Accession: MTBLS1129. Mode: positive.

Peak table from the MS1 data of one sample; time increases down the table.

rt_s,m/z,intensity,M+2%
3,278.939,3.0e3,-
3,232.930,7.9e3,-
4,218.977,3.9e3,-
4,167.013,1.5e4,-
4,218.154,1.2e4,-
5,239.966,5.6e3,-
5,236.989,3.9e3,-
8,232.927,7.3e3,-
8,271.916,4.4e3,-
9,218.151,1.2e4,-
10,230.893,3.9e3,-
11,231.910,4.7e3,-
11,216.086,3.0e3,-
12,260.925,2.5e3,-
13,230.889,4.0e3,-
14,237.074,3.4e3,-
14,263.928,3.1e3,-
15,282.910,3.1e3,-
15,278.939,2.5e3,-
15,218.151,1.2e4,-
15,255.000,4.9e3,-
15,199.192,3.0e3,-
15,344.878,2.9e3,-
16,156.990,3.9e3,-
16,115.964,2.5e3,-
16,139.988,2.0e4,-
16,98.962,6.9e3,-
16,271.916,5.2e3,-
16,230.889,5.0e3,-
16,100.957,3.0e3,-
16,219.008,2.5e3,-
16,305.151,1.6e4,34
16,259.143,1.1e4,-
16,301.115,7.7e3,-
16,303.113,5.4e3,-
16,322.140,5.3e3,-
16,299.115,4.0e3,-
17,265.146,1.4e4,-
17,298.046,5.5e3,-
17,267.146,5.2e3,-
17,291.968,4.3e3,-
17,257.128,3.5e3,-
18,112.112,2.0e4,-
18,215.224,1.1e4,-
18,245.234,1.8e4,-
18,204.047,1.4e4,15
18,274.968,9.8e3,-
18,275.990,8.4e3,-
18,262.010,1.9e4,-
18,245.237,1.8e4,-
18,198.941,1.7e4,-
18,82.014,1.7e4,-
18,151.036,1.7e4,14
18,239.969,1.6e4,-
18,124.041,1.2e4,-
18,100.548,1.0e4,-
18,125.038,8.9e3,-
18,216.953,7.4e3,-
18,341.103,7.2e3,-
18,186.036,5.8e3,-
18,318.030,5.4e3,-
18,277.001,5.3e3,-
18,126.998,4.9e3,-
18,323.093,4.9e3,-
18,177.572,4.5e3,-
18,300.078,4.3e3,-
18,168.566,4.2e3,-
18,126.102,4.2e3,-
18,168.025,3.5e3,-
18,100.024,3.4e3,-
18,164.067,3.3e3,-
18,159.560,2.8e3,-
18,109.553,2.5e3,-
19,109.075,5.8e3,-
19,73.532,2.8e3,-
19,84.080,1.2e4,-
19,171.150,8.7e3,-
19,266.932,2.9e3,-
19,298.189,2.7e3,-
19,236.907,1.9e4,-
19,436.946,1.4e4,-
19,191.078,1.1e4,-
19,440.871,5.1e3,-
19,139.915,3.9e3,-
20,225.026,2.0e4,-
20,594.919,1.9e4,-
20,610.891,1.8e4,-
20,526.928,1.4e4,-
20,343.028,1.1e4,-
20,578.943,1.1e4,-
20,556.787,9.3e3,-
20,376.975,8.6e3,-
20,692.759,5.3e3,-
20,174.938,5.0e3,-
20,596.916,4.9e3,-
20,608.796,4.4e3,-
20,678.880,4.0e3,-
20,528.926,3.9e3,-
20,524.839,3.9e3,-
20,594.749,2.1e4,-
20,342.862,2.0e4,-
20,124.922,1.9e4,-
20,390.951,1.8e4,-
20,306.988,1.4e4,-
20,678.713,1.3e4,-
20,746.700,1.2e4,-
20,596.750,8.4e3,-
20,664.739,8.4e3,-
20,392.949,4.6e3,-
20,308.986,2.7e3,-
20,257.893,1.6e4,-
20,253.033,1.4e4,-
20,354.901,9.7e3,-
20,475.834,8.7e3,-
20,233.990,5.3e3,-
20,305.899,4.7e3,-
20,457.852,2.8e3,-
21,213.077,1.2e4,-
21,214.851,1.1e4,-
21,156.886,5.2e3,-
21,380.914,1.8e4,-
21,365.909,1.0e4,-
21,202.935,5.7e3,-
21,375.825,3.5e3,-
21,174.898,2.5e3,-
21,187.957,2.5e3,-
21,658.907,1.9e4,-
21,350.930,1.7e4,-
21,158.093,1.7e4,-
21,674.880,1.5e4,-
21,399.147,1.5e4,-
21,513.904,1.4e4,-
21,336.951,1.4e4,-
21,321.896,1.1e4,-
21,169.986,1.0e4,-
21,642.930,9.5e3,-
21,263.015,9.5e3,-
21,189.135,7.5e3,-
21,529.878,7.3e3,-
21,676.877,7.1e3,-
21,499.927,6.7e3,-
21,280.986,6.3e3,-
21,660.903,6.3e3,-
21,353.055,5.9e3,-
21,170.093,5.3e3,-
21,349.935,4.9e3,-
21,547.977,4.4e3,-
21,516.029,4.1e3,-
21,457.828,3.4e3,-
21,644.933,3.3e3,-
21,662.902,3.2e3,-
21,341.988,3.0e3,-
21,359.193,2.7e3,-
22,435.994,2.0e4,-
22,773.085,2.0e4,-
22,451.966,1.9e4,-
22,811.042,1.8e4,-
22,124.999,1.7e4,-
22,473.947,1.4e4,-
22,320.978,1.0e4,-
22,483.950,9.4e3,-
22,489.919,8.8e3,-
22,523.054,8.2e3,-
22,326.953,7.9e3,-
22,467.971,7.9e3,-
22,398.032,6.9e3,-
22,243.031,6.2e3,-
22,541.026,6.1e3,-
22,137.071,5.6e3,-
22,646.928,5.5e3,-
22,630.950,5.4e3,-
22,301.188,4.6e3,-
22,86.097,3.9e3,-
22,304.998,3.8e3,-
22,437.987,3.6e3,-
22,555.029,3.6e3,-
22,416.005,3.3e3,-
22,577.003,3.2e3,-
22,475.942,2.8e3,-
22,159.076,1.7e4,-
22,511.102,1.4e4,-
22,430.009,1.2e4,-
22,102.055,8.8e3,-
22,445.995,8.6e3,-
22,288.989,7.2e3,-
22,371.994,7.2e3,-
22,402.004,6.2e3,-
22,242.037,5.5e3,-
22,276.157,5.3e3,-
22,461.966,4.7e3,-
22,608.966,4.5e3,-
22,592.994,4.2e3,-
22,315.004,4.1e3,-
22,300.997,3.8e3,-
22,565.032,3.7e3,-
22,472.050,3.7e3,-
22,103.038,3.7e3,-
22,549.014,3.5e3,-
22,520.159,3.4e3,-
22,442.015,3.3e3,-
22,329.005,2.7e3,-
22,356.019,2.5e3,-
22,510.015,2.5e3,-
22,142.026,2.5e3,-
22,381.082,1.6e4,-
22,255.068,1.2e4,-
22,340.021,9.5e3,-
22,334.038,9.0e3,-
22,284.081,8.9e3,-
22,386.965,8.3e3,-
22,288.986,8.2e3,-
22,364.050,7.9e3,-
22,293.021,6.0e3,-
22,313.053,4.4e3,-
22,424.922,4.2e3,-
22,402.966,3.4e3,-
22,368.047,3.2e3,-
22,477.975,3.2e3,-
22,268.982,3.0e3,-
22,586.978,2.9e3,-
22,306.939,2.7e3,-
22,433.206,2.6e3,-
22,129.065,1.4e4,-
22,114.066,1.2e4,-
22,219.050,6.4e3,-
22,420.061,3.9e3,-
22,446.902,3.8e3,-
22,462.875,3.3e3,-
22,253.011,2.8e3,-
22,80.973,2.6e3,-
22,408.036,2.5e3,-
23,274.093,1.1e4,-
23,332.098,9.5e3,-
23,171.151,8.3e3,-
23,138.055,7.5e3,-
23,359.926,5.5e3,-
23,429.107,5.2e3,-
23,381.964,4.2e3,-
23,442.970,3.1e3,-
23,746.223,2.9e3,-
23,310.116,2.9e3,-
23,317.195,1.2e4,-
23,329.197,7.9e3,-
23,244.082,7.1e3,-
23,488.264,5.4e3,-
23,256.017,4.6e3,-
23,347.206,3.6e3,-
23,397.880,3.2e3,-
23,668.034,3.1e3,-
23,435.836,3.1e3,-
23,466.136,2.9e3,-
23,684.008,2.9e3,-
23,419.866,2.7e3,-
23,213.003,2.5e3,-
23,641.105,2.5e3,-
23,228.981,1.2e4,-
23,102.091,1.0e4,-
23,403.088,7.4e3,-
23,260.057,5.2e3,-
23,374.218,5.2e3,-
23,399.977,4.9e3,-
23,383.999,4.4e3,-
23,301.045,3.9e3,-
23,391.148,3.5e3,-
23,295.998,3.3e3,-
23,431.241,2.9e3,-
23,177.007,2.8e3,-
23,517.272,2.8e3,-
23,473.126,2.5e3,-
24,112.050,1.9e4,-
24,324.061,1.8e4,-
24,346.044,1.3e4,-
24,176.038,1.3e4,-
24,330.061,9.0e3,-
24,361.188,5.7e3,-
24,363.005,5.7e3,-
24,311.970,5.2e3,-
24,88.022,5.2e3,-
24,369.251,4.8e3,-
24,399.972,4.6e3,-
24,194.050,4.3e3,-
24,314.085,4.1e3,-
24,386.029,4.1e3,-
24,867.248,3.8e3,-
24,375.224,3.7e3,-
24,653.110,3.6e3,-
24,304.163,3.6e3,-
24,385.133,3.0e3,-
24,152.057,2.9e3,-
24,360.226,2.8e3,-
24,343.212,2.7e3,-
24,370.843,2.7e3,-
24,139.087,1.2e4,-
24,327.071,1.2e4,-
24,172.134,8.8e3,-
24,186.112,7.9e3,-
24,293.948,5.5e3,-
24,234.911,5.3e3,-
24,125.071,5.2e3,-
24,179.991,5.1e3,-
24,283.985,4.5e3,-
24,332.889,3.9e3,-
24,390.084,3.7e3,-
24,174.148,3.6e3,-
24,409.945,2.7e3,-
24,291.908,2.6e3,-
24,192.161,1.7e4,-
24,166.087,1.3e4,-
24,275.936,7.5e3,-
24,405.210,6.3e3,-
24,347.036,3.7e3,-
24,154.942,2.9e3,-
24,100.021,2.5e3,-
25,261.948,6.4e3,-
25,192.034,5.6e3,-
25,223.965,4.9e3,-
25,270.955,9.5e3,-
25,161.981,7.9e3,-
25,316.997,4.2e3,-
25,254.011,2.8e3,-
25,279.958,2.7e3,-
25,193.931,9.1e3,-
25,297.991,5.4e3,-
25,302.977,2.7e3,-
25,406.879,2.6e3,-
26,207.986,3.8e3,-
26,189.019,3.7e3,-
26,103.001,2.5e3,-
26,204.997,1.5e4,-
26,218.983,1.1e4,-
26,163.972,5.8e3,-
26,220.968,2.9e3,-
27,112.007,4.4e3,-
27,229.155,3.8e3,-
27,113.034,2.8e3,-
27,218.154,3.1e3,-
28,233.915,2.8e3,-
28,236.995,4.1e3,-
28,306.997,2.6e3,-
28,172.977,3.8e3,-
29,630.075,3.0e3,-
29,232.013,8.2e3,-
29,207.030,3.1e3,-
29,182.986,2.9e3,-
29,255.945,2.9e3,-
30,646.045,9.1e3,-
30,123.041,5.3e3,-
30,266.892,2.8e3,-
30,257.979,2.6e3,-
30,223.008,9.8e3,-
30,188.177,3.6e3,-
30,142.977,3.2e3,-
30,347.029,3.0e3,-
30,145.001,2.6e3,-
30,112.978,2.8e3,-
31,203.036,7.1e3,-
31,156.042,5.1e3,-
31,160.986,4.4e3,-
31,159.969,1.0e4,-
31,187.057,5.5e3,-
31,169.045,3.2e3,-
31,141.001,1.7e4,-
31,77.039,1.2e4,-
31,88.023,1.1e4,-
31,280.094,4.0e3,-
32,136.062,2.0e4,-
32,258.946,4.2e3,-
32,274.100,3.1e3,-
32,108.536,2.7e3,-
32,202.038,5.5e3,-
32,653.102,4.3e3,-
32,161.012,8.6e3,-
32,282.050,8.2e3,-
32,196.987,4.8e3,-
32,189.126,2.6e3,-
33,112.050,1.7e4,-
33,186.112,1.5e4,-
33,371.114,9.9e3,-
33,146.028,8.6e3,-
33,254.001,6.4e3,-
33,346.036,5.9e3,-
33,368.989,4.3e3,-
33,419.070,2.7e3,-
33,216.086,2.5e3,-
33,192.159,1.4e4,-
33,324.059,9.1e3,-
33,362.009,5.7e3,-
33,210.983,2.5e3,-
33,201.007,2.1e4,-
33,226.961,2.0e4,-
33,110.975,1.3e4,-
33,309.049,1.2e4,-
33,136.024,1.1e4,-
33,166.086,1.1e4,-
33,236.073,1.1e4,-
33,364.063,5.0e3,-
33,260.043,4.3e3,-
33,244.971,4.2e3,-
33,316.992,3.9e3,-
33,218.151,3.6e3,-
